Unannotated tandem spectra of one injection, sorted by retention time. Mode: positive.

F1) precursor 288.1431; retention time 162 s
mz | int
86.0902 | 11.0
185.1752 | 19.2
188.1889 | 30.9
199.0777 | 6.5
218.0056 | 7.3
226.0822 | 46.1
227.1505 | 32.6
230.1645 | 11.3
241.9370 | 6.4
255.2255 | 45.7
256.1274 | 18.2
257.3096 | 3.5
260.1533 | 4.6
270.2403 | 100.0
271.2094 | 36.8

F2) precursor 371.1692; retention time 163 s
mz | int
101.1347 | 11.3
111.0587 | 32.8
129.0359 | 41.4
133.1127 | 43.4
147.0738 | 15.9
177.1482 | 28.8
179.1174 | 20.0
181.1493 | 10.8
220.0661 | 11.4
221.2016 | 28.9
238.9659 | 19.8
241.1479 | 18.4
252.1042 | 11.7
254.2396 | 20.6
259.1328 | 100.0
272.0974 | 21.8
289.0022 | 33.7
297.1318 | 17.3
309.1319 | 13.3
310.1835 | 38.2
312.1406 | 20.0
313.2855 | 18.0
325.9401 | 17.1
327.2720 | 12.2
339.2566 | 12.1
353.2868 | 71.0
354.2296 | 31.8
355.1319 | 19.7

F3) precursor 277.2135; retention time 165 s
mz | int
91.0554 | 18.5
100.1126 | 22.2
129.0532 | 44.5
170.0644 | 18.5
195.1139 | 100.0
208.7967 | 18.3
231.1764 | 28.7
245.0393 | 31.0
247.0980 | 17.8
249.7874 | 16.8
262.9824 | 19.6
265.2571 | 18.9

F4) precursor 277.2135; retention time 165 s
mz | int
100.0743 | 85.7
129.0063 | 25.3
137.1529 | 5.9
149.1865 | 4.8
167.1802 | 6.2
171.2142 | 12.2
178.1828 | 100.0
193.1959 | 3.9
195.2060 | 28.6
202.0498 | 8.7
203.1877 | 11.3
206.1745 | 4.3
215.2043 | 8.3
217.1891 | 7.1
219.2544 | 5.7
221.1461 | 41.3
231.2224 | 61.1
232.1594 | 5.1
234.2889 | 2.8
245.0535 | 23.7
249.3054 | 5.0
259.2704 | 49.4
260.1786 | 8.9

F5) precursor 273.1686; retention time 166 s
mz | int
145.0864 | 9.0
185.2195 | 12.7
191.1950 | 8.7
198.2307 | 4.6
203.1516 | 2.6
212.1612 | 17.9
215.2089 | 4.4
241.0066 | 12.1
253.2266 | 4.7
255.2338 | 100.0

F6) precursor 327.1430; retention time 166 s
mz | int
69.0005 | 3.7
125.0205 | 8.5
133.0635 | 99.8
137.0865 | 9.2
151.0694 | 5.4
153.1253 | 5.5
174.9874 | 11.4
177.1340 | 39.7
181.1733 | 5.9
221.1341 | 11.8
222.0668 | 5.6
235.0013 | 4.8
237.2354 | 5.3
239.1476 | 22.9
241.0175 | 6.4
245.2392 | 15.5
251.0808 | 87.1
253.2737 | 14.3
259.2688 | 7.6
263.1444 | 6.5
266.2788 | 7.5
267.1012 | 4.3
281.2980 | 6.4
291.2076 | 10.2
292.1913 | 7.3
308.2245 | 4.7
309.1860 | 100.0
310.1786 | 27.6

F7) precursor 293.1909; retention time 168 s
mz | int
94.0239 | 2.7
94.0582 | 2.5
102.8971 | 2.4
124.8412 | 2.5
128.9541 | 100.0
129.0532 | 7.9
205.9710 | 4.8
255.1601 | 2.4
261.0147 | 10.8
265.7589 | 2.6

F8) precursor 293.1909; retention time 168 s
mz | int
94.0061 | 6.4
100.1005 | 3.1
100.9982 | 9.9
128.8703 | 100.0
133.0612 | 7.1
143.0950 | 2.5
149.0843 | 9.1
163.1320 | 5.3
165.2012 | 8.0
169.0138 | 3.9
177.2005 | 7.2
191.2240 | 3.9
194.1060 | 11.0
201.0827 | 5.7
205.9735 | 14.2
213.2553 | 4.3
223.2040 | 11.1
235.1230 | 10.4
237.1731 | 21.3
257.2965 | 8.1
261.1630 | 13.8
275.2305 | 70.8
276.1964 | 11.5

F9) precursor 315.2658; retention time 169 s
mz | int
254.2128 | 100.0
315.2656 | 18.3

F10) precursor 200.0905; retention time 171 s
mz | int
58.0220 | 6.8
93.0586 | 7.9
99.1355 | 3.9
136.0456 | 3.9
139.1327 | 5.7
139.9524 | 28.4
154.1724 | 38.3
159.0469 | 6.3
171.1767 | 11.3
182.2044 | 100.0
183.1421 | 6.4

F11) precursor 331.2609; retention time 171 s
mz | int
100.0867 | 63.7
232.1257 | 100.0
239.2885 | 2.5
249.0619 | 2.4
252.9854 | 4.0
255.0386 | 4.6
285.2086 | 4.3
295.1475 | 4.0
312.3670 | 2.2
313.2109 | 17.5

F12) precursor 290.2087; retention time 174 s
mz | int
91.1198 | 53.4
98.0881 | 40.6
161.1107 | 44.1
183.9691 | 100.0
218.2126 | 45.1
225.0396 | 47.2
228.1092 | 42.8
250.8113 | 41.3
254.0172 | 42.1
267.0584 | 51.9
287.7736 | 47.6

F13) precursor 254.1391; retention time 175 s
mz | int
88.9489 | 3.5
97.0066 | 6.2
148.1219 | 5.0
155.0833 | 6.4
156.1695 | 13.1
162.0385 | 7.4
178.0221 | 6.8
194.1946 | 48.0
212.1541 | 19.5
218.9757 | 16.4
221.1777 | 22.5
222.2799 | 32.2
236.2868 | 100.0
237.2441 | 51.4

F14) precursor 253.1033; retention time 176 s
mz | int
105.1434 | 4.9
115.1471 | 6.4
125.0761 | 16.7
171.2038 | 24.3
195.2448 | 3.7
197.2140 | 5.2
207.9608 | 10.4
209.1739 | 5.5
221.2565 | 17.1
225.2585 | 16.7
235.1706 | 100.0
236.2603 | 10.7

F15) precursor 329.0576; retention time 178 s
mz | int
135.1813 | 2.2
175.0018 | 2.3
237.2120 | 5.2
250.9412 | 7.7
253.0587 | 16.8
255.2941 | 6.1
268.2482 | 54.2
271.2516 | 9.0
283.2708 | 5.6
284.2559 | 5.3
287.2592 | 10.1
293.2664 | 7.8
297.1201 | 3.0
310.3642 | 9.0
311.2163 | 100.0

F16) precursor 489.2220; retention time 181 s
mz | int
121.1260 | 5.7
142.1720 | 5.0
187.1247 | 5.1
199.9435 | 7.3
234.2325 | 16.0
279.1738 | 5.0
284.1779 | 5.8
295.2164 | 9.4
297.0428 | 6.7
304.3409 | 4.9
317.1679 | 9.1
325.1755 | 86.1
369.0531 | 6.4
373.3046 | 9.3
374.3812 | 8.0
376.3172 | 9.8
399.3593 | 7.5
402.3159 | 5.9
407.1825 | 5.2
421.3552 | 11.5
425.3466 | 4.2
429.2502 | 9.2
431.0667 | 100.0
445.3453 | 11.1
453.4720 | 7.4
471.3792 | 39.7
472.4145 | 41.3
481.0137 | 13.7

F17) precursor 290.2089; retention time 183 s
mz | int
98.9543 | 16.3
127.0967 | 14.7
157.9133 | 17.2
165.0441 | 17.3
170.8795 | 14.8
198.0677 | 16.8
204.8742 | 16.3
215.9443 | 19.3
245.7218 | 16.1
283.0331 | 17.2
290.2119 | 100.0

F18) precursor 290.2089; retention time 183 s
mz | int
122.0883 | 22.6
136.0812 | 3.3
140.1744 | 6.4
185.1667 | 34.9
207.0702 | 8.3
211.2166 | 27.3
214.2077 | 6.2
221.2782 | 11.6
227.2858 | 44.1
244.2767 | 12.0
248.1259 | 45.9
255.1674 | 5.5
270.3372 | 12.5
272.2124 | 100.0
273.2947 | 33.9

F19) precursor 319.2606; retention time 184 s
mz | int
89.0876 | 7.2
113.0099 | 4.3
120.1162 | 4.2
133.1178 | 3.5
163.1057 | 9.4
179.2262 | 17.7
194.2022 | 12.1
205.2054 | 8.5
213.0447 | 15.1
220.1501 | 5.8
225.1643 | 36.3
226.1494 | 6.6
227.1945 | 6.2
232.1429 | 26.2
236.2329 | 3.6
247.0309 | 12.1
249.1143 | 4.7
255.1739 | 27.2
257.2743 | 14.5
258.2766 | 36.3
259.2452 | 7.7
261.3059 | 31.6
269.1818 | 6.0
273.1442 | 100.0
283.2815 | 57.4
291.3336 | 11.5
301.3080 | 95.4
302.2611 | 14.5

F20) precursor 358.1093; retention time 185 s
mz | int
99.9258 | 27.8
101.0619 | 30.5
118.9442 | 31.6
194.1275 | 32.1
237.0127 | 33.1
237.8342 | 28.9
250.9289 | 29.5
269.1322 | 27.8
297.2285 | 88.4
306.0853 | 31.6
316.9323 | 100.0
347.0677 | 31.2
349.3065 | 30.7

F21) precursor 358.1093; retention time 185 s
mz | int
119.9591 | 9.5
125.0630 | 4.3
130.1209 | 9.0
185.1471 | 4.5
207.2144 | 4.8
224.0674 | 9.8
232.1064 | 4.8
252.1118 | 3.5
255.1187 | 7.3
257.0044 | 11.3
265.2852 | 7.2
266.2585 | 8.4
268.2617 | 10.1
271.0383 | 27.9
288.2720 | 3.1
293.0085 | 3.1
295.1756 | 5.9
296.2107 | 78.9
297.3432 | 21.1
298.2497 | 5.3
299.2077 | 4.3
300.2094 | 8.4
316.9864 | 100.0
317.7067 | 3.3
322.0472 | 5.3
339.2693 | 24.0
340.2325 | 45.0
341.2160 | 26.4

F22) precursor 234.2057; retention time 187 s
mz | int
69.0879 | 17.0
100.0577 | 15.6
111.8618 | 7.8
151.0661 | 100.0
186.1167 | 3.2
187.1684 | 8.0
199.1458 | 7.0
216.1564 | 6.9

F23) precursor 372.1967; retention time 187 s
mz | int
101.1311 | 17.4
111.0607 | 10.2
129.0395 | 30.2
130.0927 | 17.4
147.1291 | 17.5
195.1969 | 9.9
221.2111 | 10.2
240.1554 | 10.6
240.8732 | 16.0
242.1795 | 15.3
255.1788 | 23.9
260.2058 | 23.5
267.2417 | 9.9
289.1516 | 31.9
290.1773 | 17.5
292.1586 | 13.3
296.2415 | 20.8
299.3706 | 22.5
311.7504 | 15.6
314.0678 | 40.2
322.2838 | 8.6
324.8627 | 10.6
335.4106 | 19.4
340.3486 | 21.2
349.2655 | 15.3
353.4077 | 13.6
354.3464 | 100.0
355.3097 | 60.1

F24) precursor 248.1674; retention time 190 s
mz | int
98.1096 | 14.8
107.1200 | 45.6
133.9374 | 4.7
149.0305 | 100.0
156.1078 | 18.8
174.1088 | 9.7
188.0663 | 17.4

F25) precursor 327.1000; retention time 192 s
mz | int
88.1046 | 3.1
99.0815 | 7.8
133.0816 | 4.1
135.0598 | 4.7
137.0792 | 3.9
175.0226 | 17.1
181.1391 | 3.2
183.1612 | 4.5
186.1267 | 6.4
193.0960 | 3.8
208.1204 | 4.0
217.2553 | 6.3
238.0332 | 3.8
239.2994 | 7.4
244.9801 | 66.2
250.9449 | 96.8
253.2729 | 3.0
254.0312 | 3.8
266.3048 | 7.0
267.2249 | 9.4
271.3205 | 3.4
281.2640 | 6.3
283.9083 | 7.1
291.1482 | 12.9
295.2575 | 7.8
299.2293 | 12.4
308.2547 | 12.9
309.2861 | 100.0

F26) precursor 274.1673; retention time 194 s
mz | int
147.0339 | 45.2
172.2008 | 100.0
174.1651 | 20.8
190.2095 | 4.6
198.1790 | 26.1
204.0805 | 18.3
213.0370 | 16.9
228.2756 | 13.0
256.2947 | 55.2
257.1040 | 14.5
257.7305 | 3.3

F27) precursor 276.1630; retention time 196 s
mz | int
60.0139 | 9.0
170.9447 | 28.4
174.1555 | 5.7
217.1825 | 6.7
218.1903 | 100.0
220.0091 | 6.2
230.2485 | 3.9
232.1887 | 2.3
233.2971 | 41.3
240.0235 | 6.8
245.1422 | 16.2
258.3138 | 17.9
259.1911 | 20.5

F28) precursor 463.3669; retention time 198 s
mz | int
128.9691 | 2.8
209.0396 | 4.4
237.1665 | 3.0
295.1427 | 2.9
322.9037 | 4.8
337.3313 | 2.6
343.2769 | 2.8
347.3264 | 2.2
358.3753 | 2.2
359.1954 | 3.5
365.3237 | 14.2
369.3281 | 4.5
373.6631 | 2.5
376.2288 | 69.0
379.0519 | 4.5
381.2246 | 17.4
387.3346 | 2.2
396.3199 | 2.5
403.2171 | 12.3
405.2282 | 4.7
409.2868 | 2.2
418.3196 | 3.8
419.3252 | 4.4
427.3925 | 7.1
428.2779 | 4.8
435.3225 | 2.1
444.8049 | 16.0
446.2516 | 100.0

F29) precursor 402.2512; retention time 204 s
mz | int
88.1045 | 29.5
100.1317 | 12.4
166.1943 | 19.8
178.0891 | 15.3
210.1213 | 19.6
234.1635 | 20.8
235.1255 | 56.1
240.1889 | 15.1
244.1862 | 16.6
249.2476 | 14.3
261.1212 | 10.5
267.1520 | 21.8
287.9261 | 20.8
296.2741 | 39.2
302.3253 | 31.4
304.2543 | 26.5
308.2150 | 18.6
312.2806 | 14.9
315.3684 | 25.7
317.1946 | 11.8
318.1521 | 21.0
341.7034 | 10.7
343.3477 | 28.3
344.2060 | 100.0
383.2711 | 13.6
384.3589 | 61.8
385.2743 | 87.0
393.8729 | 24.4

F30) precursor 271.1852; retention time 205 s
mz | int
59.0294 | 25.8
85.1169 | 26.1
121.0408 | 12.7
123.1621 | 18.3
137.1109 | 21.2
144.1221 | 34.1
157.1017 | 5.5
158.1281 | 5.4
165.1580 | 4.4
175.1959 | 19.3
181.1427 | 2.9
183.0733 | 14.6
187.2291 | 98.7
189.1305 | 69.5
199.2121 | 13.4
201.1906 | 11.3
209.1846 | 44.8
211.2281 | 34.0
212.1740 | 16.5
214.0880 | 11.4
226.0992 | 70.9
236.2711 | 7.0
244.1876 | 3.2
253.2397 | 100.0
254.2639 | 30.1

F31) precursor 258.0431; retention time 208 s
mz | int
194.0105 | 4.6
195.0135 | 5.6
196.0058 | 100.0
258.0428 | 35.3

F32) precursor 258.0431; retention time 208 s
mz | int
130.1419 | 3.6
163.0005 | 2.3
194.1923 | 21.9
196.0319 | 100.0
198.0411 | 4.4
230.1645 | 2.3
240.2463 | 10.1

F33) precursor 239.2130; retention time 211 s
mz | int
69.0905 | 3.3
75.0263 | 2.1
81.0420 | 23.4
88.0948 | 14.1
89.0331 | 2.2
101.1397 | 2.5
107.0944 | 11.5
133.1255 | 75.4
134.0691 | 5.4
135.1180 | 100.0
137.0744 | 4.4
157.0787 | 5.1
177.1465 | 20.6
179.1763 | 4.1
180.1344 | 5.1
180.8509 | 3.0
193.1799 | 7.1
195.0500 | 3.6
197.1133 | 4.2
221.1382 | 81.4

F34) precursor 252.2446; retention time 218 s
mz | int
70.9332 | 2.3
76.9846 | 7.1
110.0681 | 8.0
125.1058 | 54.3
133.0938 | 5.9
153.1392 | 17.8
155.1084 | 12.6
168.2073 | 4.8
170.0709 | 2.9
207.1888 | 100.0
234.1995 | 24.0
235.0360 | 32.3

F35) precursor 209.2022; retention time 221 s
mz | int
59.0199 | 60.4
80.9981 | 6.1
123.0678 | 3.4
135.0835 | 100.0
149.1431 | 8.7
163.1409 | 11.4
167.0528 | 7.6
181.1529 | 5.3
193.1818 | 21.0

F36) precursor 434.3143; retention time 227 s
mz | int
136.9831 | 2.2
140.1835 | 2.1
142.1661 | 3.1
215.1481 | 5.7
218.2031 | 3.5
224.1894 | 2.7
235.9930 | 2.2
285.2942 | 2.3
306.1484 | 4.0
318.2998 | 2.6
322.0969 | 2.9
329.1625 | 2.9
333.2372 | 3.5
334.2229 | 3.4
340.3466 | 2.1
347.2984 | 3.5
349.0808 | 3.1
360.3249 | 2.1
374.4111 | 7.0
376.2960 | 100.0
415.4890 | 11.9
416.3134 | 15.8
417.4261 | 3.3

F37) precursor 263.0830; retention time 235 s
mz | int
100.0169 | 1.4
104.9929 | 19.8
127.9958 | 1.1
156.1410 | 1.2
252.1585 | 1.5
263.0829 | 100.0

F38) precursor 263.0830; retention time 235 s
mz | int
104.9651 | 15.1
121.1526 | 18.5
133.1236 | 2.6
150.1300 | 4.8
187.1723 | 5.8
205.2581 | 2.1
222.0555 | 2.1
245.2588 | 100.0

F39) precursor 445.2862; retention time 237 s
mz | int
135.1451 | 3.8
219.9802 | 2.8
228.1723 | 3.3
239.1814 | 2.6
240.1304 | 5.0
274.8186 | 9.4
281.3095 | 22.2
297.1967 | 3.2
310.2702 | 2.8
325.2135 | 27.4
331.1141 | 2.7
333.2120 | 4.7
340.9978 | 5.5
363.1246 | 21.9
369.3704 | 10.1
373.2682 | 3.6
380.3954 | 6.5
383.2315 | 3.0
385.0693 | 20.6
385.7643 | 5.1
387.2651 | 97.1
401.2933 | 4.1
409.3582 | 8.1
413.2724 | 6.1
427.4449 | 43.2
429.0491 | 100.0
429.8809 | 3.7
437.3678 | 8.3

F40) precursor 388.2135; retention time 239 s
mz | int
133.1143 | 2.1
135.0230 | 20.4
160.1402 | 3.7
178.0790 | 19.1
262.3043 | 5.5
267.1786 | 36.6
296.3098 | 3.5
312.2451 | 100.0
328.2613 | 2.2
332.2612 | 3.7
352.2719 | 2.4
370.3295 | 5.7
371.1833 | 15.4

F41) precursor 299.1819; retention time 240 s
mz | int
94.8679 | 0.6
96.0930 | 0.6
133.0660 | 1.8
135.0236 | 1.0
159.1188 | 1.1
180.9417 | 0.7
197.9676 | 0.7
211.1492 | 0.8
217.1012 | 4.6
238.2175 | 13.5
238.7647 | 0.7
253.1956 | 3.6
254.2143 | 1.8
268.2665 | 1.3
282.2807 | 0.9
299.1803 | 100.0

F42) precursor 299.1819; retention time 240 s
mz | int
159.0408 | 5.1
199.1848 | 2.3
217.1458 | 4.0
226.2531 | 6.2
238.2676 | 100.0
241.2027 | 2.0
253.2044 | 49.2
253.8138 | 3.2
263.2567 | 7.0
268.2897 | 6.1
282.2855 | 4.0
299.1839 | 2.2

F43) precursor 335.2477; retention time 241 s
mz | int
238.2180 | 100.0
274.1949 | 88.0
299.2709 | 8.5
335.2484 | 25.5

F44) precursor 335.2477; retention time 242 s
mz | int
238.2373 | 12.7
274.2284 | 100.0
299.2776 | 21.1
317.3130 | 2.6

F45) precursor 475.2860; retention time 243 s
mz | int
107.1104 | 10.4
135.0396 | 22.4
216.1433 | 5.7
223.0214 | 4.7
226.9764 | 4.5
247.0968 | 8.0
285.2401 | 11.9
305.3389 | 18.2
309.3494 | 4.4
325.2320 | 58.9
355.3247 | 10.8
359.2622 | 4.7
361.1413 | 5.7
373.3894 | 5.3
375.2288 | 9.4
390.2531 | 10.5
393.1961 | 14.5
401.3319 | 10.0
415.3248 | 13.3
416.1760 | 6.9
417.3582 | 100.0
431.2456 | 6.1
432.3392 | 4.6
434.4340 | 10.2
439.2390 | 10.9
440.0284 | 9.0
457.4996 | 46.3
458.3991 | 9.8

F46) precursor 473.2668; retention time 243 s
mz | int
123.0081 | 4.2
193.1201 | 21.9
218.1425 | 6.6
235.1964 | 8.1
251.1416 | 5.1
272.7976 | 16.5
306.3788 | 4.6
308.9608 | 2.7
314.9805 | 13.0
315.6942 | 2.4
325.1646 | 8.4
344.2924 | 5.9
357.2433 | 5.6
362.4267 | 7.1
368.0981 | 7.8
387.3410 | 12.4
389.3250 | 12.1
390.2694 | 11.1
391.2763 | 39.3
398.2255 | 22.5
412.4910 | 4.3
413.4893 | 16.5
415.3491 | 93.8
429.4559 | 5.5
441.3615 | 22.8
452.4714 | 5.0
455.2445 | 42.3
456.5186 | 100.0

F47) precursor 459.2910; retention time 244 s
mz | int
239.0909 | 49.0
295.1402 | 38.8
399.3020 | 6.8
401.0761 | 100.0
441.1965 | 5.1
442.3017 | 34.8

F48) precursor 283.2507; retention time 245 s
mz | int
95.1032 | 18.7
100.0018 | 23.3
116.0712 | 23.5
133.0868 | 22.8
145.1921 | 18.6
195.2320 | 18.6
283.2473 | 100.0

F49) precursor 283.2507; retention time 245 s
mz | int
95.0805 | 7.2
116.1208 | 9.6
133.0469 | 19.7
134.8260 | 2.5
149.1586 | 8.0
150.0271 | 2.2
154.0283 | 5.1
177.1885 | 36.7
195.1932 | 4.7
201.1682 | 7.9
205.1739 | 11.2
209.0719 | 8.6
212.1088 | 6.5
221.0612 | 3.3
223.2299 | 6.6
224.2214 | 10.5
227.2118 | 6.4
237.2162 | 13.7
238.2372 | 18.8
239.2385 | 13.2
240.2275 | 29.6
241.0710 | 5.4
247.2960 | 21.1
248.1200 | 9.1
251.1951 | 10.2
253.2230 | 6.1
255.2950 | 6.3
265.1868 | 100.0

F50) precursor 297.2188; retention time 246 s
mz | int
103.0531 | 3.2
135.1694 | 13.4
143.9818 | 2.2
153.0977 | 2.5
186.1014 | 3.3
198.1801 | 2.0
213.1917 | 2.1
214.9668 | 62.0
216.0898 | 6.4
223.1608 | 4.6
227.2332 | 3.0
236.2640 | 11.8
253.2859 | 2.4
255.0792 | 2.9
261.1694 | 3.7
277.3113 | 3.2
279.2405 | 100.0
280.2852 | 7.8
281.0619 | 4.9

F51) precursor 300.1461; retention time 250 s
mz | int
103.0722 | 1.1
125.9970 | 0.8
133.0653 | 5.6
137.8531 | 1.0
151.0770 | 2.0
175.8313 | 1.0
175.8457 | 0.9
199.2145 | 1.0
238.2182 | 1.8
239.2219 | 2.8
300.1459 | 100.0

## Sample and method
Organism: Homo sapiens
Mass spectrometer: LTQ Orbitrap Velos
Sample: strain: HEK293T; time: 48 h; treatment: viral protein orf9b plasmid; material: cells
Dataset: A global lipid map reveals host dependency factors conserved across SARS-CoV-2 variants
